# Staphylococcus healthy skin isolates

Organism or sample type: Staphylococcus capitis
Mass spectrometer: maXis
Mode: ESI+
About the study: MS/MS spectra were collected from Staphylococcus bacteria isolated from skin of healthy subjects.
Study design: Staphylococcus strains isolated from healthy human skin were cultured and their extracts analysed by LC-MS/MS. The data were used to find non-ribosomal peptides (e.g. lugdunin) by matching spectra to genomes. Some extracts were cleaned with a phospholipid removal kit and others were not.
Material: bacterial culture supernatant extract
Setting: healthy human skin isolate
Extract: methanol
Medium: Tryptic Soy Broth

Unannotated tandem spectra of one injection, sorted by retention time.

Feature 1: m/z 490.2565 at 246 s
mz 116.0724 intens 6
mz 120.0818 intens 5
mz 135.1142 intens 6
mz 151.0721 intens 5
mz 203.0805 intens 6
mz 223.1432 intens 8
mz 229.0214 intens 6
mz 229.1519 intens 100
mz 230.1573 intens 22
mz 231.1681 intens 9
mz 261.1062 intens 6
mz 292.1933 intens 5
mz 324.1645 intens 6
mz 325.1603 intens 5
mz 338.9973 intens 6
mz 359.1617 intens 18
mz 481.2772 intens 6
mz 488.2281 intens 5

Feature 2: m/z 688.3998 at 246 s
mz 118.0884 intens 36
mz 183.1465 intens 51
mz 199.1082 intens 36
mz 211.1442 intens 62
mz 217.1288 intens 31
mz 222.1240 intens 32
mz 227.1016 intens 43
mz 229.1516 intens 32
mz 245.1262 intens 31
mz 250.1191 intens 77
mz 308.1933 intens 29
mz 326.1748 intens 27
mz 342.1776 intens 47
mz 344.1830 intens 96
mz 363.2014 intens 25
mz 455.2563 intens 25
mz 583.3162 intens 67
mz 688.4006 intens 100

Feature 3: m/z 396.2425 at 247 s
mz 165.0561 intens 12
mz 183.1463 intens 12
mz 184.0857 intens 11
mz 190.1205 intens 14
mz 196.1120 intens 15
mz 212.1168 intens 66
mz 213.1202 intens 16
mz 223.0658 intens 19
mz 223.0902 intens 13
mz 229.1548 intens 100
mz 230.1514 intens 19
mz 234.1477 intens 11
mz 235.0947 intens 11
mz 236.1573 intens 13
mz 300.6840 intens 14
mz 325.2009 intens 37
mz 348.1173 intens 12
mz 353.1955 intens 46

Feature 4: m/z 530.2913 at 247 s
mz 183.1493 intens 23
mz 211.1400 intens 11
mz 214.1087 intens 11
mz 215.1405 intens 16
mz 229.1532 intens 100
mz 230.1604 intens 35
mz 231.1542 intens 13
mz 232.0755 intens 17
mz 263.1264 intens 14
mz 273.0890 intens 13
mz 283.1125 intens 12
mz 294.0879 intens 13
mz 302.1401 intens 16
mz 311.0679 intens 13
mz 360.1782 intens 16
mz 365.2286 intens 12
mz 376.2204 intens 17
mz 530.2950 intens 72

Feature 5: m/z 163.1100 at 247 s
mz 105.0333 intens 5
mz 107.0491 intens 26
mz 107.1039 intens 1
mz 108.0493 intens 2
mz 117.0741 intens 1
mz 135.0771 intens 11
mz 136.0850 intens 2
mz 163.1091 intens 100

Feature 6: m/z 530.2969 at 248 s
mz 120.0848 intens 10
mz 155.0847 intens 12
mz 170.0573 intens 10
mz 188.1472 intens 10
mz 189.1228 intens 11
mz 203.1528 intens 10
mz 213.0450 intens 12
mz 217.1455 intens 10
mz 221.0971 intens 11
mz 229.1289 intens 24
mz 229.1538 intens 100
mz 245.1741 intens 10
mz 254.1180 intens 10
mz 255.1157 intens 10
mz 265.1894 intens 13
mz 303.1548 intens 10
mz 375.1115 intens 11
mz 530.2900 intens 53

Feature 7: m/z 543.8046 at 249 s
mz 102.0519 intens 21
mz 116.0700 intens 100
mz 117.0778 intens 21
mz 136.0736 intens 28
mz 174.0530 intens 22
mz 183.1494 intens 34
mz 207.1090 intens 44
mz 229.1168 intens 32
mz 229.1557 intens 88
mz 230.0965 intens 21
mz 230.1167 intens 36
mz 263.1387 intens 29
mz 270.1213 intens 21
mz 285.1483 intens 21
mz 318.9316 intens 23
mz 362.7140 intens 30
mz 383.1865 intens 23
mz 542.2700 intens 22

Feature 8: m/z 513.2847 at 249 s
mz 169.1312 intens 20
mz 196.1292 intens 19
mz 199.1431 intens 32
mz 218.1443 intens 22
mz 221.1440 intens 20
mz 229.1508 intens 73
mz 244.1263 intens 24
mz 245.1153 intens 100
mz 246.1268 intens 31
mz 257.0871 intens 19
mz 265.0394 intens 19
mz 266.0515 intens 19
mz 285.1151 intens 20
mz 342.1860 intens 29
mz 398.1779 intens 25
mz 407.1750 intens 23
mz 493.2810 intens 24
mz 511.2423 intens 21

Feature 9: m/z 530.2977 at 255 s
mz 116.0682 intens 45
mz 120.0778 intens 30
mz 218.0349 intens 23
mz 229.1514 intens 100
mz 230.1584 intens 19
mz 245.0942 intens 17
mz 263.1216 intens 18
mz 271.1492 intens 22
mz 273.1801 intens 20
mz 299.1375 intens 19
mz 302.1299 intens 30
mz 344.1253 intens 20
mz 358.2161 intens 22
mz 376.2199 intens 19
mz 468.2312 intens 18
mz 527.2731 intens 31
mz 528.2508 intens 20
mz 530.2898 intens 90

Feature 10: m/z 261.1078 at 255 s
mz 200.0213 intens 14
mz 219.1093 intens 14
mz 259.2027 intens 8
mz 261.1088 intens 100

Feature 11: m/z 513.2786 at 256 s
mz 175.1144 intens 16
mz 176.0714 intens 14
mz 199.1426 intens 13
mz 206.1232 intens 15
mz 213.1174 intens 31
mz 228.1098 intens 12
mz 229.1300 intens 16
mz 229.1622 intens 15
mz 230.1081 intens 12
mz 231.1566 intens 18
mz 239.0520 intens 15
mz 245.1122 intens 100
mz 259.1005 intens 12
mz 263.1412 intens 13
mz 358.2137 intens 17
mz 421.1949 intens 12
mz 427.2658 intens 13
mz 456.2701 intens 12

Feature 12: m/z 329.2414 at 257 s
mz 118.0826 intens 46
mz 131.0891 intens 46
mz 147.1106 intens 52
mz 151.0759 intens 56
mz 172.0823 intens 59
mz 179.0689 intens 54
mz 185.0859 intens 44
mz 224.2035 intens 100
mz 225.1901 intens 61
mz 229.1620 intens 54
mz 244.1084 intens 44
mz 245.1248 intens 46
mz 263.0430 intens 48
mz 283.1969 intens 51
mz 287.2142 intens 77
mz 311.2330 intens 89
mz 314.0692 intens 51
mz 327.0341 intens 65

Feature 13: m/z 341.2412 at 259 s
mz 86.0918 intens 17
mz 172.0973 intens 16
mz 179.1167 intens 11
mz 189.1159 intens 32
mz 195.1199 intens 13
mz 205.1352 intens 9
mz 211.1303 intens 10
mz 213.0898 intens 11
mz 214.1236 intens 17
mz 230.1158 intens 14
mz 236.1991 intens 13
mz 313.1483 intens 10
mz 314.1946 intens 19
mz 318.9883 intens 9
mz 323.2163 intens 9
mz 323.2536 intens 18
mz 324.1778 intens 11
mz 341.2405 intens 100

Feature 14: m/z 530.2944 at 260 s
mz 115.0733 intens 14
mz 168.0690 intens 14
mz 200.0696 intens 33
mz 201.0741 intens 15
mz 217.1335 intens 14
mz 229.1519 intens 100
mz 230.1642 intens 14
mz 263.1347 intens 22
mz 271.1421 intens 31
mz 283.1534 intens 15
mz 299.1300 intens 16
mz 300.1420 intens 31
mz 355.2252 intens 15
mz 415.1585 intens 17
mz 424.1135 intens 14
mz 507.1736 intens 15
mz 528.2128 intens 14
mz 530.2996 intens 36

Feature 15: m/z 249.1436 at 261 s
mz 173.1273 intens 11
mz 176.0726 intens 10
mz 230.0817 intens 7
mz 249.1468 intens 100

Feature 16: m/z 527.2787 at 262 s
mz 116.0710 intens 31
mz 159.0868 intens 28
mz 166.0889 intens 32
mz 177.0646 intens 29
mz 218.1521 intens 21
mz 219.1314 intens 23
mz 229.1528 intens 100
mz 251.1104 intens 26
mz 271.1479 intens 21
mz 289.0661 intens 27
mz 299.1404 intens 35
mz 302.1511 intens 24
mz 334.0984 intens 24
mz 362.1718 intens 24
mz 385.1834 intens 29
mz 442.1601 intens 21
mz 482.1743 intens 21
mz 527.2853 intens 28

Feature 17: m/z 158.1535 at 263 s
mz 102.0854 intens 5
mz 158.1519 intens 100

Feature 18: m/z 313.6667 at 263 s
mz 86.0910 intens 26
mz 116.0514 intens 24
mz 116.0703 intens 100
mz 117.0700 intens 12
mz 183.1653 intens 11
mz 188.0457 intens 33
mz 188.0707 intens 11
mz 194.0667 intens 14
mz 194.0978 intens 10
mz 195.1354 intens 11
mz 206.0523 intens 14
mz 220.0801 intens 12
mz 222.1032 intens 21
mz 231.1144 intens 14
mz 273.1315 intens 17
mz 274.1125 intens 11
mz 301.1293 intens 37
mz 312.0560 intens 11

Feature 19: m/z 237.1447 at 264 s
mz 120.0815 intens 11
mz 151.0531 intens 8
mz 192.8320 intens 4
mz 196.1144 intens 16
mz 237.1436 intens 100

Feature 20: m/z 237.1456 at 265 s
mz 129.1012 intens 11
mz 163.0639 intens 16
mz 179.1139 intens 7
mz 197.1268 intens 7
mz 211.1719 intens 4
mz 219.0408 intens 8
mz 230.8906 intens 6
mz 237.1451 intens 100

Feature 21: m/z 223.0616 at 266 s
mz 159.9670 intens 19
mz 163.1205 intens 23
mz 178.1225 intens 17
mz 190.9951 intens 7
mz 204.1414 intens 28
mz 207.0246 intens 13
mz 209.0054 intens 35
mz 223.0605 intens 100

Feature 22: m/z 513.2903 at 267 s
mz 104.0568 intens 24
mz 161.1044 intens 23
mz 195.1125 intens 33
mz 199.1492 intens 24
mz 229.1575 intens 38
mz 234.1518 intens 24
mz 245.1149 intens 100
mz 246.1083 intens 26
mz 253.0933 intens 29
mz 308.0351 intens 25
mz 326.1983 intens 22
mz 331.9749 intens 28
mz 355.1569 intens 28
mz 425.1696 intens 26
mz 427.2829 intens 35
mz 453.2069 intens 22
mz 454.2779 intens 31
mz 486.2638 intens 35

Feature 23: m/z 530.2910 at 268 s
mz 214.0647 intens 15
mz 229.1501 intens 100
mz 234.9577 intens 24
mz 244.0774 intens 15
mz 244.1602 intens 15
mz 252.0764 intens 15
mz 255.1163 intens 17
mz 256.0823 intens 17
mz 256.1082 intens 17
mz 267.0925 intens 15
mz 274.1496 intens 15
mz 283.0835 intens 17
mz 283.1068 intens 16
mz 287.1703 intens 19
mz 320.9219 intens 15
mz 376.1780 intens 23
mz 400.1251 intens 16
mz 419.1985 intens 18

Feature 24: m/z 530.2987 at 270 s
mz 171.1487 intens 12
mz 174.1238 intens 12
mz 178.1291 intens 16
mz 229.1540 intens 100
mz 230.1514 intens 23
mz 239.1400 intens 10
mz 246.1243 intens 12
mz 250.0950 intens 14
mz 253.1576 intens 16
mz 257.1234 intens 10
mz 284.1396 intens 14
mz 303.0681 intens 11
mz 344.1582 intens 14
mz 354.1738 intens 9
mz 392.1948 intens 12
mz 447.1361 intens 15
mz 457.7804 intens 9
mz 510.3294 intens 10

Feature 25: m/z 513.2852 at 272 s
mz 101.0596 intens 11
mz 155.1453 intens 15
mz 171.1472 intens 16
mz 192.2164 intens 9
mz 199.1480 intens 18
mz 213.1252 intens 11
mz 215.1440 intens 16
mz 216.1297 intens 10
mz 227.1002 intens 17
mz 242.1228 intens 10
mz 245.0713 intens 9
mz 245.1114 intens 100
mz 295.1616 intens 20
mz 302.1839 intens 11
mz 342.1854 intens 13
mz 351.0604 intens 11
mz 356.1499 intens 12
mz 363.1759 intens 10

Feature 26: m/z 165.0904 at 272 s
mz 97.9816 intens 8
mz 105.0360 intens 8
mz 120.0810 intens 10
mz 123.0444 intens 15
mz 147.0775 intens 6
mz 148.0845 intens 6
mz 165.0891 intens 100

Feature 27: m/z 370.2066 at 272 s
mz 148.9922 intens 5
mz 160.0442 intens 10
mz 161.0554 intens 5
mz 162.0459 intens 8
mz 178.0625 intens 19
mz 183.1462 intens 17
mz 185.1100 intens 6
mz 188.0473 intens 11
mz 206.0565 intens 20
mz 207.0589 intens 5
mz 211.1443 intens 18
mz 217.0698 intens 10
mz 229.1511 intens 95
mz 230.1586 intens 18
mz 273.1324 intens 100
mz 274.1339 intens 31
mz 301.1278 intens 93
mz 302.1315 intens 5

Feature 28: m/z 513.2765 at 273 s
mz 101.0721 intens 15
mz 136.0768 intens 11
mz 171.1485 intens 26
mz 199.1435 intens 19
mz 213.0938 intens 11
mz 223.1144 intens 16
mz 229.1152 intens 12
mz 229.1566 intens 16
mz 245.0723 intens 35
mz 245.1123 intens 100
mz 246.1169 intens 17
mz 300.1286 intens 11
mz 324.1907 intens 16
mz 347.2836 intens 13
mz 373.1622 intens 24
mz 380.1590 intens 11
mz 392.2076 intens 12
mz 448.1020 intens 11

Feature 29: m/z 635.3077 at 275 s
mz 93.0266 intens 29
mz 136.0725 intens 20
mz 181.1001 intens 21
mz 190.0423 intens 20
mz 229.9305 intens 20
mz 234.1271 intens 24
mz 245.0690 intens 26
mz 248.0790 intens 23
mz 261.1250 intens 29
mz 267.1435 intens 30
mz 326.2090 intens 21
mz 334.1844 intens 24
mz 357.1365 intens 42
mz 357.1732 intens 100
mz 358.1913 intens 52
mz 376.1827 intens 39
mz 492.2062 intens 19
mz 520.2380 intens 95

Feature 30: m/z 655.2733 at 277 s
mz 86.0961 intens 57
mz 130.0452 intens 75
mz 177.9142 intens 66
mz 185.0902 intens 57
mz 211.1402 intens 62
mz 226.1170 intens 58
mz 229.1692 intens 59
mz 230.1571 intens 72
mz 244.1271 intens 100
mz 263.1345 intens 71
mz 275.1792 intens 59
mz 433.0376 intens 61
mz 440.2487 intens 98
mz 523.2319 intens 60
mz 596.2928 intens 81
mz 597.2754 intens 94
mz 652.3980 intens 70
mz 653.4003 intens 100

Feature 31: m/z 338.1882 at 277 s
mz 124.9416 intens 13
mz 136.0596 intens 9
mz 162.1003 intens 9
mz 168.0504 intens 17
mz 171.1106 intens 9
mz 182.1012 intens 8
mz 190.1025 intens 10
mz 218.0784 intens 20
mz 218.1005 intens 10
mz 222.0113 intens 10
mz 232.1069 intens 8
mz 237.1110 intens 9
mz 261.1246 intens 11
mz 293.1833 intens 8
mz 309.1474 intens 9
mz 310.1941 intens 9
mz 334.8521 intens 12
mz 338.1835 intens 100

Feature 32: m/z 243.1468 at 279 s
mz 118.0900 intens 8
mz 121.0792 intens 9
mz 129.1049 intens 10
mz 197.1194 intens 12
mz 209.0615 intens 6
mz 214.1093 intens 11
mz 224.1624 intens 5
mz 243.1459 intens 100

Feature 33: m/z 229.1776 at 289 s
mz 95.0838 intens 12
mz 116.0745 intens 14
mz 124.1080 intens 14
mz 141.0953 intens 9
mz 170.0015 intens 8
mz 171.0979 intens 3
mz 181.0963 intens 6
mz 182.0972 intens 6
mz 211.1053 intens 7
mz 211.1641 intens 6
mz 229.1747 intens 100

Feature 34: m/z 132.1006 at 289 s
mz 86.0982 intens 43
mz 103.0587 intens 16
mz 132.0966 intens 100

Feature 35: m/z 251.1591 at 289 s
mz 123.0452 intens 14
mz 187.0294 intens 16
mz 236.1281 intens 19
mz 249.1296 intens 21
mz 251.1566 intens 100

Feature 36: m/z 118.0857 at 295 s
mz 76.9326 intens 12
mz 118.0843 intens 100

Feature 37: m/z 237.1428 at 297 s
mz 191.0182 intens 100
mz 195.0747 intens 29
mz 205.1223 intens 74
mz 215.0608 intens 74

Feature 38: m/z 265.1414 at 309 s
mz 149.0613 intens 96
mz 198.1324 intens 37
mz 205.1287 intens 62
mz 206.1357 intens 45
mz 227.0170 intens 76
mz 233.1169 intens 96
mz 234.1152 intens 87
mz 234.1329 intens 65
mz 236.0498 intens 87
mz 251.1454 intens 62
mz 265.1398 intens 100

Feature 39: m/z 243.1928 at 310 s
mz 95.0823 intens 9
mz 105.0699 intens 8
mz 120.0812 intens 8
mz 123.1134 intens 8
mz 137.1253 intens 7
mz 171.0973 intens 5
mz 180.1842 intens 8
mz 181.0981 intens 7
mz 189.1523 intens 6
mz 197.1812 intens 6
mz 207.1736 intens 4
mz 217.1389 intens 6
mz 221.0371 intens 5
mz 224.2026 intens 7
mz 225.1311 intens 7
mz 225.1857 intens 13
mz 230.1403 intens 2
mz 243.1912 intens 100

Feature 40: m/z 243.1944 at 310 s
mz 93.0679 intens 16
mz 95.0800 intens 12
mz 109.1006 intens 17
mz 111.0866 intens 3
mz 120.0802 intens 7
mz 149.0561 intens 10
mz 156.0995 intens 9
mz 161.1340 intens 10
mz 181.1594 intens 8
mz 189.1664 intens 7
mz 195.0934 intens 8
mz 197.1257 intens 7
mz 203.0616 intens 8
mz 207.1749 intens 9
mz 225.1148 intens 10
mz 227.1269 intens 12
mz 243.1926 intens 100

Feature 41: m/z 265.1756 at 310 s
mz 197.0830 intens 11
mz 223.9713 intens 13
mz 233.1051 intens 7
mz 233.1270 intens 11
mz 241.0526 intens 10
mz 265.1723 intens 100

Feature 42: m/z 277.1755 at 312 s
mz 135.0717 intens 21
mz 161.1326 intens 42
mz 163.1072 intens 63
mz 217.0781 intens 100
mz 225.0229 intens 53
mz 234.9661 intens 37
mz 236.1031 intens 51
mz 241.2571 intens 46
mz 251.0634 intens 53
mz 260.1836 intens 68

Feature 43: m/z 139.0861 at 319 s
mz 121.0782 intens 20
mz 139.0861 intens 100

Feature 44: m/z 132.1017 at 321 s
mz 86.0798 intens 19
mz 86.0968 intens 100
mz 132.0996 intens 69

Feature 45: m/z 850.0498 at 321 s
mz 175.9689 intens 11
mz 177.0993 intens 9
mz 199.0993 intens 10
mz 293.2033 intens 9
mz 317.9356 intens 15
mz 399.0057 intens 10
mz 428.2114 intens 8
mz 456.9467 intens 8
mz 472.7598 intens 8
mz 564.0012 intens 9
mz 564.9548 intens 9
mz 675.9809 intens 19
mz 756.3481 intens 12
mz 771.2148 intens 9
mz 807.8840 intens 8
mz 808.0032 intens 100
mz 809.0094 intens 28
mz 850.0438 intens 21

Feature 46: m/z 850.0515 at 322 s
mz 248.9188 intens 7
mz 277.9266 intens 6
mz 299.9379 intens 6
mz 335.1272 intens 7
mz 348.9824 intens 6
mz 425.8129 intens 8
mz 451.9682 intens 6
mz 460.9857 intens 9
mz 505.9846 intens 6
mz 556.1945 intens 7
mz 655.9771 intens 7
mz 675.9857 intens 17
mz 676.0288 intens 7
mz 693.9957 intens 7
mz 807.5943 intens 6
mz 808.0085 intens 100
mz 809.0116 intens 23
mz 850.0488 intens 33

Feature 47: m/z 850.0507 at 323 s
mz 199.0514 intens 8
mz 245.9337 intens 11
mz 262.1522 intens 8
mz 267.0164 intens 8
mz 268.1168 intens 7
mz 272.9209 intens 9
mz 287.9456 intens 7
mz 299.9311 intens 11
mz 339.9171 intens 7
mz 360.1753 intens 7
mz 391.9381 intens 8
mz 451.8993 intens 6
mz 517.2242 intens 7
mz 695.9650 intens 8
mz 807.8647 intens 16
mz 808.0011 intens 100
mz 809.0049 intens 31
mz 850.0591 intens 47

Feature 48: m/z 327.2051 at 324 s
mz 136.0566 intens 10
mz 139.0722 intens 12
mz 143.0669 intens 10
mz 145.1177 intens 8
mz 147.0775 intens 14
mz 164.9324 intens 8
mz 187.1234 intens 17
mz 187.1492 intens 9
mz 227.0983 intens 8
mz 244.1333 intens 17
mz 245.0540 intens 7
mz 263.0807 intens 10
mz 270.1557 intens 9
mz 285.1049 intens 11
mz 285.2693 intens 10
mz 305.0216 intens 7
mz 309.1819 intens 10
mz 327.2055 intens 100

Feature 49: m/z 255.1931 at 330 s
mz 139.1469 intens 13
mz 195.0458 intens 7
mz 195.1110 intens 8
mz 197.1245 intens 11
mz 247.1146 intens 8
mz 255.1901 intens 100

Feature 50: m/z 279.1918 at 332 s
mz 219.1049 intens 6
mz 245.1760 intens 14
mz 277.2102 intens 8
mz 277.2442 intens 9
mz 279.1889 intens 100

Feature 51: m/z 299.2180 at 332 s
mz 139.0971 intens 78
mz 229.2158 intens 62
mz 244.2092 intens 51
mz 247.0897 intens 14
mz 253.1834 intens 51
mz 257.2506 intens 100
mz 262.0009 intens 55
mz 262.1412 intens 51
mz 265.1163 intens 59

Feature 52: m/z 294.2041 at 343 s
mz 95.0894 intens 26
mz 160.0977 intens 24
mz 165.0503 intens 62
mz 177.1238 intens 41
mz 188.1128 intens 18
mz 203.1006 intens 31
mz 207.1656 intens 18
mz 221.1180 intens 94
mz 222.1167 intens 21
mz 231.2114 intens 25
mz 237.1111 intens 18
mz 258.1294 intens 33
mz 277.1854 intens 100
mz 277.2168 intens 62
mz 278.1780 intens 29
mz 292.1761 intens 26
mz 292.2102 intens 25
mz 294.1998 intens 56

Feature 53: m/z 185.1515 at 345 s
mz 91.0528 intens 8
mz 99.0784 intens 8
mz 149.1343 intens 12
mz 162.0149 intens 11
mz 185.1519 intens 100

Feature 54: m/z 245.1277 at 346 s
mz 133.0642 intens 27
mz 217.1270 intens 18
mz 245.1251 intens 100

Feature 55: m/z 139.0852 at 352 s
mz 80.9442 intens 5
mz 121.0753 intens 27
mz 139.0833 intens 100

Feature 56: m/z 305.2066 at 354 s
mz 91.0492 intens 10
mz 122.0693 intens 5
mz 191.0741 intens 5
mz 245.1967 intens 4
mz 303.2072 intens 4
mz 305.2088 intens 100

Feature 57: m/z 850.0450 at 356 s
mz 183.0977 intens 11
mz 229.0607 intens 10
mz 235.9717 intens 12
mz 299.2484 intens 11
mz 299.9297 intens 12
mz 321.8355 intens 11
mz 339.9303 intens 10
mz 357.9489 intens 10
mz 480.0103 intens 10
mz 563.9266 intens 11
mz 583.9641 intens 11
mz 675.7364 intens 12
mz 676.9761 intens 11
mz 708.3264 intens 14
mz 807.8757 intens 16
mz 807.9887 intens 100
mz 809.0182 intens 41
mz 850.0460 intens 57

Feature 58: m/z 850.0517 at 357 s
mz 213.0559 intens 13
mz 236.9754 intens 15
mz 243.9407 intens 15
mz 258.9624 intens 12
mz 319.9472 intens 15
mz 389.9391 intens 15
mz 409.1696 intens 11
mz 515.9907 intens 15
mz 563.9725 intens 11
mz 655.9709 intens 15
mz 675.9742 intens 12
mz 797.4199 intens 13
mz 807.8333 intens 11
mz 807.9998 intens 100
mz 808.9797 intens 15
mz 809.0295 intens 15
mz 812.8955 intens 11
mz 850.0433 intens 96

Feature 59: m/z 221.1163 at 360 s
mz 137.0561 intens 99
mz 193.1246 intens 49
mz 198.9741 intens 68
mz 199.1421 intens 100
mz 203.0998 intens 51

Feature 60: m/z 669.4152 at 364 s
mz 89.0641 intens 12
mz 133.0778 intens 3
mz 205.1990 intens 4
mz 266.9232 intens 10
mz 277.8191 intens 8
mz 321.2592 intens 7
mz 333.1608 intens 9
mz 409.1186 intens 8
mz 419.1709 intens 10
mz 426.9829 intens 10
mz 429.3353 intens 7
mz 458.8359 intens 16
mz 510.8554 intens 9
mz 521.2092 intens 12
mz 560.5100 intens 13
mz 571.1133 intens 7
mz 600.2089 intens 7
mz 669.4091 intens 100

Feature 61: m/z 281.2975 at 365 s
mz 195.9619 intens 8
mz 211.9066 intens 6
mz 219.0874 intens 8
mz 281.2961 intens 100

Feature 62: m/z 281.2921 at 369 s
mz 82.9468 intens 19
mz 111.1188 intens 20
mz 164.9263 intens 14
mz 169.1627 intens 14
mz 195.0344 intens 13
mz 208.1454 intens 14
mz 245.2166 intens 10
mz 265.2545 intens 11
mz 281.2946 intens 100

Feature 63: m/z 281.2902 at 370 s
mz 177.0099 intens 6
mz 207.1638 intens 13
mz 261.0354 intens 11
mz 263.2316 intens 20
mz 279.7402 intens 4
mz 281.2934 intens 100

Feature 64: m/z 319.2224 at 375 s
mz 157.0652 intens 81
mz 164.9276 intens 100

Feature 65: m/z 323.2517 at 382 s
mz 163.1190 intens 7
mz 287.0840 intens 13
mz 317.0956 intens 9
mz 321.1734 intens 10
mz 321.2343 intens 14
mz 323.2507 intens 100

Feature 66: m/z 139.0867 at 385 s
mz 98.9855 intens 17
mz 109.0699 intens 28
mz 110.0645 intens 14
mz 120.0437 intens 25
mz 121.0739 intens 39
mz 139.0839 intens 100

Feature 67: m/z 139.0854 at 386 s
mz 109.0717 intens 31
mz 136.0485 intens 18
mz 139.0883 intens 100

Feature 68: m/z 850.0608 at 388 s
mz 175.9882 intens 21
mz 246.9304 intens 15
mz 319.8985 intens 17
mz 359.9045 intens 14
mz 367.2012 intens 16
mz 432.9406 intens 14
mz 449.8572 intens 18
mz 523.3943 intens 14
mz 563.9433 intens 15
mz 655.9950 intens 15
mz 656.4918 intens 17
mz 675.9595 intens 28
mz 676.0023 intens 14
mz 807.7893 intens 17
mz 807.9137 intens 28
mz 808.0137 intens 100
mz 808.9601 intens 20
mz 809.0199 intens 22

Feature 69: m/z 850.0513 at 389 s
mz 258.0997 intens 9
mz 299.9449 intens 10
mz 309.9774 intens 11
mz 317.9464 intens 14
mz 319.9293 intens 17
mz 342.9316 intens 12
mz 343.2202 intens 9
mz 359.9567 intens 16
mz 388.9472 intens 10
mz 543.9638 intens 31
mz 545.9528 intens 10
mz 596.3360 intens 18
mz 675.9702 intens 29
mz 807.8534 intens 20
mz 808.0043 intens 100
mz 808.9615 intens 17
mz 809.0082 intens 22
mz 850.0516 intens 80

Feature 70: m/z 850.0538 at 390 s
mz 227.2448 intens 9
mz 228.8855 intens 11
mz 235.9878 intens 13
mz 245.9179 intens 10
mz 329.9839 intens 11
mz 397.1317 intens 9
mz 453.9598 intens 12
mz 515.9814 intens 11
mz 553.3435 intens 9
mz 583.9813 intens 9
mz 655.9725 intens 10
mz 675.9907 intens 14
mz 727.0889 intens 9
mz 807.9974 intens 100
mz 809.0120 intens 30
mz 810.0350 intens 10
mz 813.9106 intens 12
mz 850.0469 intens 45

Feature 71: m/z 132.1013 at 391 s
mz 86.0951 intens 32
mz 132.0990 intens 100

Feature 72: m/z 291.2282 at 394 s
mz 80.9475 intens 17
mz 135.1149 intens 15
mz 274.1158 intens 19
mz 289.1678 intens 11
mz 291.2262 intens 100

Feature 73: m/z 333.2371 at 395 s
mz 219.1144 intens 11
mz 228.0169 intens 13
mz 240.2645 intens 11
mz 250.0366 intens 11
mz 272.2206 intens 13
mz 285.2336 intens 6
mz 314.8314 intens 5
mz 333.2388 intens 100

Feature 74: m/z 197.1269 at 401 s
mz 163.1459 intens 3
mz 169.1331 intens 16
mz 197.1256 intens 100
